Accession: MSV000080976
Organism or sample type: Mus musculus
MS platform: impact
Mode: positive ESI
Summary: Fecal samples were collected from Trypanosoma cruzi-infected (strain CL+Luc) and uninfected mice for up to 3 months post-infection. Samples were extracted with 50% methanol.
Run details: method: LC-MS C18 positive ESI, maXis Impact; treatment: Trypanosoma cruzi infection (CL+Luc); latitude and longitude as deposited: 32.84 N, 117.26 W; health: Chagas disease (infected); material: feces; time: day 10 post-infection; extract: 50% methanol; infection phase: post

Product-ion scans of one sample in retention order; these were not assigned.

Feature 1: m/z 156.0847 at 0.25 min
110.0744, 100.00
83.0645, 39.31
93.0476, 37.52
82.0565, 19.10
95.0646, 7.51
81.0498, 7.12
111.0762, 4.20
111.0579, 2.92

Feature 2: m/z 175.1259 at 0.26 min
70.0697, 100.00
113.0737, 25.78
130.1004, 15.49
116.0736, 12.34
84.0838, 5.94
114.0584, 4.95
105.0062, 4.91
60.0611, 4.49
98.0646, 4.42
72.0847, 4.38
159.0782, 4.11
119.0220, 2.93
84.0466, 2.89
138.9689, 2.85
156.9766, 2.85

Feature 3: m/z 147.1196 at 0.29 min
84.0845, 100.00
84.0482, 42.68
85.0888, 7.17
67.0589, 6.52
102.0577, 4.79
87.0478, 3.92
100.1154, 3.65
85.0507, 3.27
84.9616, 2.98
72.0850, 2.60
130.0884, 2.54
85.0344, 2.35
100.0275, 2.11

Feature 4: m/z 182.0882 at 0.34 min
91.0582, 100.00
136.0786, 72.61
119.0524, 63.28
123.0474, 46.26
95.0533, 43.29
131.0220, 33.86
149.0323, 25.90
107.0523, 21.09
105.0484, 13.55
113.0118, 11.28
147.0479, 6.71
92.0613, 5.84
118.0695, 5.75
109.0681, 5.44
154.0393, 4.74
137.0817, 4.67
84.9647, 3.94
77.0421, 3.86
123.0071, 3.58
103.0578, 3.26
120.0567, 3.18
84.0856, 3.04
133.0180, 3.04
98.9791, 2.86
96.0544, 2.84
151.0305, 2.62
153.0124, 2.61
119.0204, 2.55

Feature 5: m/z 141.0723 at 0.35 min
81.0490, 100.00
93.0489, 78.42
95.0642, 69.97
121.0426, 38.11
105.0062, 30.91
86.9965, 29.79
123.0589, 20.98
123.0173, 19.48
119.0221, 18.88
139.0552, 13.27
82.0564, 11.97
101.0120, 9.52
68.9877, 8.51
94.0529, 7.86
98.9804, 7.46
100.0281, 7.41
97.0438, 6.86
106.0077, 6.36
116.9906, 6.36
96.0688, 6.26
122.0464, 6.01
137.0324, 5.86
68.0555, 5.81
118.0425, 5.66
131.0245, 5.66
96.9909, 3.96

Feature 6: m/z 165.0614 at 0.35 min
84.9638, 100.00
102.9734, 21.07
119.0219, 13.94
123.0473, 9.90
95.0523, 8.69
105.0482, 7.43
137.0337, 7.37
119.0528, 5.96
101.0137, 4.90
124.0542, 4.50
77.0415, 4.19
149.0491, 3.94
91.0575, 3.76
105.0070, 3.41
84.0500, 2.45
120.9818, 2.37
111.0034, 2.17
120.9557, 2.15
160.0466, 2.12

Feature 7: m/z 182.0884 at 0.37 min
91.0580, 100.00
136.0786, 76.81
119.0523, 68.02
123.0474, 51.90
95.0527, 49.66
107.0519, 19.74
131.0219, 18.91
149.0318, 16.24
105.0479, 14.73
113.0114, 9.10
77.0430, 6.99
118.0675, 6.86
147.0477, 5.18
137.0812, 4.81
109.0688, 4.67
120.0550, 4.64
103.0585, 4.31
133.0226, 4.19
92.0623, 3.31
148.0450, 3.00
124.0495, 2.39
174.9868, 2.19
172.0461, 2.18
108.0566, 2.10
96.0548, 2.05
123.0069, 2.01

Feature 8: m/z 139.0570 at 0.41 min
93.0482, 100.00
121.0426, 51.81
137.0481, 38.01
81.0493, 31.05
110.0389, 28.78
119.0385, 18.63
95.0634, 16.96
139.0536, 14.32
94.0441, 6.59
92.0299, 5.30
97.0427, 4.03
123.0597, 3.58
66.0400, 3.27
122.0457, 2.69
96.0505, 2.61
82.0558, 2.28
93.0141, 2.28
82.0454, 2.10

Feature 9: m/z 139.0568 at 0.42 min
93.0485, 100.00
121.0423, 54.69
137.0490, 35.86
110.0383, 27.34
119.0386, 22.02
95.0640, 16.76
81.0497, 13.34
139.0530, 10.09
94.0463, 7.86
92.0278, 4.87
120.0420, 4.38
122.0445, 4.28
68.0552, 4.14
111.0407, 2.97
97.0434, 2.95
82.0450, 2.82
66.0383, 2.66
110.9780, 2.17

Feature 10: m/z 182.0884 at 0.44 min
91.0579, 100.00
119.0524, 63.96
136.0789, 63.48
123.0472, 45.92
95.0526, 40.36
107.0526, 21.85
105.0481, 13.45
131.0223, 9.77
149.0327, 7.28
118.0678, 6.49
147.0474, 5.88
103.0576, 4.49
92.0613, 4.22
148.0424, 4.13
77.0423, 4.07
113.0118, 3.88
120.0554, 3.82
137.0816, 3.62
109.0677, 3.36
124.0500, 2.76
96.0547, 2.66

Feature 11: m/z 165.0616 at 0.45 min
95.0534, 100.00
105.0465, 55.66
149.0483, 54.44
84.9624, 36.08
123.0467, 34.18
91.0577, 30.54
124.0526, 30.47
119.0523, 27.61
77.0443, 18.29
103.0591, 12.26
101.0141, 11.85
119.0207, 10.96
120.0602, 9.18
131.0227, 8.91
150.0541, 8.29
153.0440, 8.22
96.0587, 8.01
120.0829, 6.65
113.0124, 6.44
135.0300, 6.30
123.0683, 5.96
100.0292, 5.69
106.0507, 5.62
65.0431, 5.55
92.0631, 5.55

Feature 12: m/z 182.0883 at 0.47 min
91.0582, 100.00
136.0789, 66.89
119.0525, 61.87
123.0474, 47.27
95.0530, 42.09
107.0528, 18.98
105.0484, 12.85
131.0213, 8.27
149.0327, 8.26
147.0477, 6.82
118.0686, 6.30
92.0617, 5.70
109.0683, 5.69
113.0109, 4.91
77.0431, 4.70
137.0821, 4.43
103.0576, 3.66
120.0560, 3.51
148.0440, 2.53
165.0572, 2.39
117.0610, 2.13
124.0497, 2.04

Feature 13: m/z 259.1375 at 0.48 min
84.0851, 100.00
195.1171, 50.49
131.0222, 47.39
213.1261, 45.78
149.0329, 41.70
231.0385, 29.05
86.1008, 26.27
132.1044, 20.21
177.0269, 19.75
213.0252, 18.37
113.0115, 16.60
170.0833, 15.43
195.0378, 11.75
168.1040, 11.04
84.0499, 11.01
142.0530, 10.80
203.0440, 10.76
114.0582, 10.55
159.0150, 10.33
162.0635, 9.81
174.9931, 9.17
125.0058, 8.50
130.0545, 7.57
150.0350, 7.54
143.0226, 7.47
241.0198, 7.26
133.0212, 7.01
195.0178, 6.98

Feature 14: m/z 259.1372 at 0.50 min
84.0851, 100.00
195.1154, 41.70
213.1251, 37.08
131.0217, 34.52
231.0377, 30.05
149.0329, 30.00
86.1003, 15.78
170.0838, 14.66
132.1049, 12.52
213.0288, 12.52
195.0361, 11.49
113.0121, 11.25
168.1047, 10.82
159.0167, 10.59
142.0533, 9.08
132.0252, 8.50
177.0288, 8.29
84.0477, 7.31
130.0528, 6.48
141.0052, 6.43
241.0201, 6.43
85.0868, 5.83
114.0581, 5.51
143.0215, 5.37
161.0314, 5.37
122.0998, 5.28
233.0380, 4.94
203.0423, 4.80

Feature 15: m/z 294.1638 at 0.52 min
230.1412, 100.00
258.1362, 52.54
161.0714, 29.32
88.0434, 27.69
276.1480, 24.27
212.1295, 23.23
86.1004, 22.24
132.1046, 18.77
136.0798, 16.10
222.0274, 12.23
138.0585, 11.79
128.1100, 11.69
170.1204, 10.65
97.0327, 10.10
166.0722, 9.11
87.0350, 8.87
152.0587, 8.27
98.1005, 7.87
193.0070, 7.87
144.1056, 7.73
264.0398, 7.58
143.0602, 7.43
144.0677, 7.14
156.0698, 7.14
231.1491, 7.08
127.0430, 6.98
204.0195, 6.93
210.1109, 6.74

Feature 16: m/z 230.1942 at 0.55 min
100.0794, 100.00
142.0891, 24.39
84.0850, 17.59
205.0226, 16.46
114.0950, 16.14
213.1607, 14.75
131.0220, 13.46
86.0997, 12.27
187.0114, 12.07
196.0607, 11.29
117.0061, 10.47
125.0741, 10.31
177.0253, 8.97
186.0824, 8.72
70.0687, 8.30
130.0885, 7.53
149.0319, 7.43
161.0334, 7.37
114.0579, 7.22
98.9954, 6.45
123.0198, 6.14
96.0857, 5.98
143.0232, 5.83
85.0904, 5.67
159.0173, 5.62
105.0072, 5.57
86.9945, 5.52
147.1157, 5.52

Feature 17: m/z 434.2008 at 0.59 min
169.0996, 100.00
201.0708, 68.84
392.1799, 41.54
127.0900, 24.82
323.1598, 24.74
306.1303, 22.56
374.1677, 18.92
289.1686, 18.26
257.2025, 17.30
416.1724, 16.25
240.1734, 14.15
272.1438, 13.90
319.1641, 12.04
266.0985, 11.40
417.1615, 10.99
112.1152, 10.83
137.0502, 10.27
215.0888, 10.27
235.0556, 10.10
245.0515, 9.62
112.0437, 9.13
267.1794, 9.05
84.0849, 8.89
116.0754, 8.81
204.1348, 8.65
86.1005, 8.41
158.9976, 8.32
206.0722, 8.32

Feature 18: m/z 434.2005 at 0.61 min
169.0999, 100.00
201.0722, 68.85
392.1800, 43.92
127.0899, 41.84
323.1599, 32.40
306.1317, 31.92
159.0604, 26.68
417.1667, 26.35
416.1830, 22.41
272.1440, 22.24
257.2023, 20.55
240.1746, 18.29
70.0697, 16.77
215.0863, 15.56
374.1697, 15.24
235.0578, 14.43
151.0907, 14.03
347.1599, 13.86
289.1725, 13.05
129.1039, 12.81
162.0578, 12.41
218.0975, 12.01
304.1125, 11.93
130.0540, 11.45
186.0759, 11.36
193.0521, 11.28
273.1367, 10.56
393.1849, 10.23

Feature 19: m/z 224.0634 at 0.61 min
162.0580, 100.00
134.0629, 24.62
144.0469, 18.99
116.0532, 14.72
164.0363, 11.58
106.0676, 6.27
84.0845, 5.24
163.0605, 5.07
89.0434, 2.76
107.0497, 2.66
162.9970, 2.55
125.0748, 2.50
84.0488, 2.47
91.0576, 2.21
209.1319, 2.13
149.0331, 2.12
133.0547, 2.09

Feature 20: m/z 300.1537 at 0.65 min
121.0678, 100.00
282.1367, 26.10
162.0576, 12.84
254.0541, 9.19
150.0947, 8.44
84.0854, 7.43
238.0046, 5.56
157.1039, 5.45
144.0687, 5.06
116.0718, 4.90
152.0748, 4.79
245.0518, 4.79
86.1003, 4.75
122.0714, 4.71
178.0468, 4.63
110.0737, 4.44
93.0732, 4.40
219.9965, 4.13
129.1044, 4.01
156.0775, 3.97
130.0903, 3.89
239.1178, 3.74
137.0598, 3.58
176.0728, 3.54
193.0316, 3.54
113.0749, 3.50
188.0327, 3.50
160.0514, 3.38

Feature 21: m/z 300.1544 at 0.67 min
121.0678, 100.00
282.1362, 24.74
150.0950, 15.73
162.0571, 14.25
84.0850, 9.56
116.0750, 8.44
70.0708, 8.03
103.0584, 7.54
193.0361, 7.46
256.0153, 7.31
110.0743, 7.18
184.0657, 6.70
122.0721, 6.49
264.1271, 5.57
144.0659, 5.49
238.0008, 5.45
158.0912, 5.37
152.0759, 5.17
152.0598, 5.04
238.0588, 5.04
173.0308, 4.96
254.0592, 4.44
130.0891, 4.28
298.2173, 4.28
163.0497, 4.08
169.1004, 4.03
134.0654, 3.92
83.0706, 3.83

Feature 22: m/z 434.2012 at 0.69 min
169.0987, 100.00
201.0731, 68.64
392.1784, 45.27
323.1590, 44.71
416.1818, 36.09
127.0891, 32.18
257.1988, 24.36
306.1327, 23.47
240.1728, 21.35
183.1163, 21.19
289.1705, 21.09
374.1692, 21.05
272.1465, 20.36
159.0609, 18.86
235.0613, 18.78
417.1657, 18.17
304.1167, 15.35
129.1060, 13.92
393.1851, 13.52
218.0970, 12.98
202.0743, 11.99
112.1147, 10.65
130.0899, 10.60
267.1844, 10.60
72.0865, 10.10
150.0074, 9.95
274.1609, 9.95
129.1410, 9.66

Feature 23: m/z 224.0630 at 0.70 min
162.0578, 100.00
134.0631, 19.80
144.0477, 17.76
116.0527, 15.45
164.0383, 8.84
163.0605, 6.11
84.0849, 4.22
106.0689, 3.64
107.0530, 2.58
117.0582, 2.35
125.0755, 2.13
123.0470, 2.07

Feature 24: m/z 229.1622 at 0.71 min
142.0893, 100.00
84.0844, 33.88
114.0571, 24.59
70.0683, 18.06
125.0738, 15.52
196.0622, 15.06
100.0797, 14.32
110.0739, 14.01
130.0899, 13.26
114.0942, 12.00
147.1165, 12.00
116.0740, 9.97
129.1070, 7.42
120.0843, 6.45
141.0428, 6.45
175.1227, 6.00
96.0843, 5.92
227.1414, 5.92
159.0539, 5.70

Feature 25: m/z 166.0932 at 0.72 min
120.0840, 100.00
103.0577, 75.10
105.0483, 12.07
91.0580, 7.59
121.0873, 6.56
93.0736, 6.30
104.0607, 5.07
79.0583, 4.99
95.0528, 4.98
77.0430, 3.89
107.0524, 2.44
119.0759, 2.18

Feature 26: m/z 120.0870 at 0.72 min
103.0574, 100.00
105.0478, 70.26
91.0579, 50.63
95.0534, 28.44
77.0428, 26.71
104.0608, 17.70
118.0685, 12.13
106.0505, 10.67
102.0507, 8.34
92.0622, 6.64
93.0705, 3.71
78.0498, 3.24

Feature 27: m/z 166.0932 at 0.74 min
120.0841, 100.00
103.0578, 73.49
105.0484, 11.86
91.0581, 7.92
121.0873, 6.20
93.0738, 5.98
104.0611, 4.51
79.0584, 4.10
77.0429, 4.09
95.0527, 3.99
107.0526, 2.41

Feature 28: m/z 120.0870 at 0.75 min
103.0578, 100.00
105.0486, 80.52
91.0577, 48.17
77.0431, 37.35
95.0527, 31.49
120.0839, 14.50
118.0684, 11.74
102.0498, 8.92
106.0512, 7.23
92.0631, 6.30
104.0597, 6.16
117.0617, 2.49
93.0715, 2.09

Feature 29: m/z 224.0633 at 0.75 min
162.0579, 100.00
134.0630, 21.04
144.0475, 19.63
116.0526, 10.72
164.0371, 7.52
163.0601, 5.07
106.0687, 3.41
107.0528, 2.92
178.0773, 2.87

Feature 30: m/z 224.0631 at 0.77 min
162.0580, 100.00
134.0631, 21.22
144.0477, 16.87
116.0529, 11.72
164.0368, 8.07
163.0613, 7.09
106.0688, 4.31
107.0522, 2.48
178.0753, 2.42

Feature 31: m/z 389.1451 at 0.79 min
120.0841, 100.00
166.0889, 59.18
162.0583, 10.60
121.0872, 8.05
167.0911, 5.88
131.0523, 4.52
149.0633, 3.72
103.0576, 3.17

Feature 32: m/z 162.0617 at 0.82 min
116.0524, 100.00
134.0629, 81.20
89.0430, 81.10
120.0841, 61.38
144.0485, 53.42
107.0522, 41.26
103.0572, 31.96
133.0554, 31.18
105.0489, 27.71
106.0670, 26.44
79.0580, 23.07
117.0588, 21.97
91.0585, 15.41
104.0528, 13.37
77.0427, 10.94
95.0522, 8.20
109.0271, 6.15
135.0668, 5.98
159.0321, 5.45
90.0430, 5.41
145.0532, 5.41
118.0658, 4.55
63.0280, 4.51
80.0539, 4.43
115.0580, 4.14
160.0426, 4.14
93.0713, 3.89
132.0504, 3.36

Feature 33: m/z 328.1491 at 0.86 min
120.0840, 100.00
166.0889, 44.09
264.1251, 34.45
132.0836, 26.64
292.1217, 16.58
310.1306, 12.93
110.0742, 9.45
131.0529, 8.45
246.1131, 6.81
178.0890, 6.41
103.0589, 6.25
161.0694, 6.23
91.0569, 6.18
244.0987, 5.19
265.1280, 5.03
144.0843, 4.98
162.0939, 4.89
149.0627, 4.84
156.0816, 4.70
311.1330, 3.54
112.0432, 3.36
97.0291, 3.20
126.0581, 3.06
130.0530, 3.06
84.0845, 2.99
232.1007, 2.50
186.0940, 2.48
153.0741, 2.46

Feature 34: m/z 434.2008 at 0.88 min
169.0996, 100.00
201.0713, 75.65
392.1788, 44.99
127.0901, 36.49
323.1582, 31.87
272.1429, 21.76
416.1789, 20.02
257.1994, 18.62
159.0613, 17.72
289.1704, 17.52
306.1314, 17.32
240.1729, 16.73
374.1687, 16.30
183.1148, 13.18
235.0589, 12.80
112.0412, 10.98
120.0842, 10.45
304.1160, 10.45
375.1567, 9.93
202.0748, 9.29
417.1675, 9.19
393.1798, 8.99
72.0852, 8.60
151.0887, 8.45
198.1630, 8.37
170.1041, 8.34
347.1577, 7.70
166.0892, 7.52

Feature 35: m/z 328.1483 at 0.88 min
120.0834, 100.00
166.0889, 46.24
264.1258, 26.44
132.0837, 24.77
292.1200, 16.26
310.1309, 14.07
110.0744, 10.43
178.0893, 8.65
161.0704, 6.99
246.1139, 6.56
162.0949, 5.67
103.0582, 5.49
121.0854, 4.93
144.0829, 3.93
149.0621, 3.90
156.0823, 3.90
130.0667, 3.74
127.0413, 2.91
107.0525, 2.80
84.0844, 2.71
131.0534, 2.65
167.0939, 2.55
198.0925, 2.55
225.1234, 2.53
244.1003, 2.51
202.0890, 2.49
143.0632, 2.44
293.1216, 2.33

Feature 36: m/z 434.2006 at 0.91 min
169.0997, 100.00
201.0718, 71.84
392.1801, 40.01
127.0896, 38.34
323.1583, 35.10
416.1808, 21.71
306.1321, 20.54
159.0615, 19.78
257.1992, 18.85
272.1438, 18.34
289.1712, 15.57
374.1699, 15.50
240.1727, 15.16
235.0584, 13.32
417.1677, 12.05
112.0421, 11.45
183.1150, 10.67
151.0894, 10.56
72.0856, 9.42
202.0744, 8.49
347.1567, 8.34
266.1011, 8.23
112.1152, 7.94
120.0834, 7.35
218.0981, 7.25
393.1805, 6.92
170.1032, 6.68
375.1569, 6.61

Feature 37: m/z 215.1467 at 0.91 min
116.0740, 100.00
70.0697, 23.91
72.0856, 22.75
117.0767, 3.11
102.9740, 2.72
110.0774, 2.50
125.0752, 2.43

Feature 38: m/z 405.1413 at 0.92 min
120.0840, 100.00
166.0889, 63.67
121.0873, 10.15
149.0643, 7.64
150.0598, 7.34
131.0535, 5.30
167.0925, 5.26
178.0507, 5.08
129.1045, 2.58
107.0544, 2.56
212.0932, 2.41
141.1064, 2.03

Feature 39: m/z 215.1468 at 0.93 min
116.0737, 100.00
72.0849, 41.31
70.0688, 30.71
84.0853, 7.60
125.0754, 4.76
117.0746, 4.64
130.0901, 3.76

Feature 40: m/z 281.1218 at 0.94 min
120.0832, 100.00
235.1828, 26.64
103.0585, 20.24
134.0617, 13.51
146.0627, 12.39
151.1266, 12.39
136.0782, 10.42
235.1483, 10.14
121.0878, 8.47
188.0723, 8.41
70.0683, 8.29
110.0701, 7.29
152.1249, 6.28
91.0563, 5.83
158.0659, 5.66
158.0894, 5.66
122.1016, 5.49
84.0831, 5.38
84.0487, 5.16
130.0672, 4.88
174.0561, 4.88
236.1873, 4.88
219.1895, 4.54
148.0804, 4.48
159.0934, 4.48
130.0892, 4.37
178.1003, 4.37

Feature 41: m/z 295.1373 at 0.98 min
120.0837, 100.00
162.0584, 14.65
103.0579, 14.03
206.1199, 12.84
84.0860, 12.54
84.0495, 9.04
121.0882, 8.04
110.0744, 7.60
130.0889, 7.10
107.0511, 6.98
86.1027, 6.73
130.0542, 6.30
149.0262, 5.86
147.1178, 5.67
104.0538, 4.99
114.0690, 4.74

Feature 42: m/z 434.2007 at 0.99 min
169.1000, 100.00
201.0716, 75.93
392.1796, 42.06
127.0898, 40.85
323.1591, 38.32
257.1996, 22.13
416.1797, 21.77
272.1452, 21.68
374.1695, 18.63
289.1716, 17.51
240.1731, 17.49
306.1328, 16.96
235.0588, 16.44
159.0618, 15.32
417.1706, 12.11
170.1032, 11.31
183.1152, 10.60
112.1153, 10.16
151.0897, 9.38
266.1011, 9.20
375.1530, 8.61
347.1588, 8.40
198.1626, 8.34
267.1834, 8.32
393.1821, 8.14
215.0880, 8.11
304.1161, 8.10
112.0427, 8.00

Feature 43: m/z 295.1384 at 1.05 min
120.0839, 100.00
206.1193, 13.85
110.0731, 11.16
152.0612, 10.08
84.0841, 9.84
130.0897, 9.72
121.0869, 9.54
162.0555, 9.12
103.0581, 7.98
107.0532, 7.26
129.1053, 6.36
149.0286, 6.30
136.0798, 6.12
164.0705, 5.58
84.0491, 5.46
130.0570, 5.10
162.1105, 4.68
114.0714, 4.62

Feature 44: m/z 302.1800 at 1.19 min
186.0920, 100.00
221.0613, 42.72
185.0856, 35.52
108.0720, 31.37
223.0579, 20.19
187.0968, 18.69
188.0725, 14.20
70.0699, 13.34
146.0626, 12.48
158.0922, 10.56
169.0702, 9.91
204.0327, 9.84
185.0598, 9.56
84.0835, 8.92
215.1419, 8.92
219.0403, 8.84
222.0649, 8.63
86.1007, 8.56
201.1269, 7.63
125.0740, 7.35
129.1078, 7.14
184.0742, 6.63
219.9712, 5.85
154.0772, 5.71
147.1165, 5.56
276.0834, 5.56
162.0593, 5.49

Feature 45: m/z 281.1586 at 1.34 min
136.0789, 100.00
116.0743, 28.54
119.0525, 21.59
134.0618, 18.38
72.0845, 15.73
91.0588, 12.35
235.1450, 11.83
147.0455, 10.68
165.0564, 10.46
146.0625, 9.19
70.0694, 8.79
137.0828, 8.27
170.0641, 8.15
182.0862, 7.93
120.0869, 7.35
123.0497, 6.32
192.1006, 6.09
107.0531, 5.51
188.0735, 5.11
114.0583, 4.94
129.1044, 4.82
73.0874, 4.65
137.0499, 4.48
176.0725, 4.42

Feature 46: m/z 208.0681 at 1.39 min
146.0627, 100.00
128.0527, 45.26
162.0577, 42.68
144.0473, 21.19
148.0424, 20.90
147.0673, 7.70
103.0577, 7.53
91.0580, 7.23
84.0842, 7.02
129.0523, 5.25
163.0579, 4.53
84.9627, 4.19
118.0683, 4.14
106.0681, 3.51
107.0526, 3.51
105.0470, 3.47
134.0641, 3.34
160.0438, 3.30

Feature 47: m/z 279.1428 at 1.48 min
136.0783, 100.00
116.0743, 24.60
91.0582, 18.77
119.0519, 18.35
235.1453, 15.04
134.0630, 13.85
70.0706, 10.42
84.0849, 8.55
137.0798, 7.07
123.0807, 6.65
147.0455, 6.19
120.0822, 5.14
110.0757, 5.11
176.0701, 4.32
107.0521, 3.99
148.0773, 3.99
133.0671, 3.86
72.0854, 3.01
157.9936, 2.85
216.1073, 2.65
92.0615, 2.59

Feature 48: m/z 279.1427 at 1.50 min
136.0785, 100.00
119.0515, 23.90
116.0731, 22.92
91.0577, 16.81
235.1457, 15.17
134.0627, 13.01
137.0803, 6.51
70.0700, 6.16
133.0680, 4.77
123.0822, 4.24
72.0840, 4.21
120.0849, 4.10
84.0855, 3.90
176.0743, 3.38
148.0750, 3.10
109.0685, 2.99
110.0760, 2.99
146.0610, 2.75

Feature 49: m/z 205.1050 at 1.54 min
146.0630, 100.00
118.0681, 94.53
143.0757, 34.94
144.0839, 30.44
132.0833, 25.17
142.0686, 17.14
188.0745, 16.91
130.0673, 14.94
159.0943, 14.92
170.0628, 12.04
115.0564, 10.78
117.0619, 10.35
91.0578, 8.89
119.0719, 8.33
144.0468, 7.99
162.0576, 5.46
145.0882, 4.93
116.0619, 3.99
107.0521, 3.12
84.0855, 3.04
133.0853, 2.90
155.0632, 2.53
128.0515, 2.48
105.0769, 2.45
147.0662, 2.45
132.0486, 2.31
92.0595, 2.17

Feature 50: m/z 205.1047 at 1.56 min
146.0629, 100.00
118.0684, 94.58
144.0834, 45.73
143.0755, 45.68
132.0836, 32.40
142.0675, 23.03
159.0950, 22.53
115.0574, 20.24
188.0729, 19.09
170.0626, 18.44
130.0681, 16.97
117.0620, 12.94
91.0577, 8.11
147.0660, 7.34
160.0783, 5.62
119.0716, 5.58
155.0609, 3.82
162.0562, 3.26
116.0603, 3.12
145.0871, 2.92
144.0465, 2.10

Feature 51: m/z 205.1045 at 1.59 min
146.0631, 100.00
118.0683, 92.29
143.0757, 46.19
144.0833, 43.43
132.0841, 30.05
142.0681, 21.34
159.0942, 18.54
170.0628, 18.37
130.0682, 17.04
115.0571, 16.32
188.0729, 15.14
117.0614, 11.32
147.0665, 7.33
91.0582, 5.17
119.0707, 5.11
155.0629, 4.61
160.0780, 3.65
116.0617, 2.48
145.0867, 2.14
133.0864, 2.10
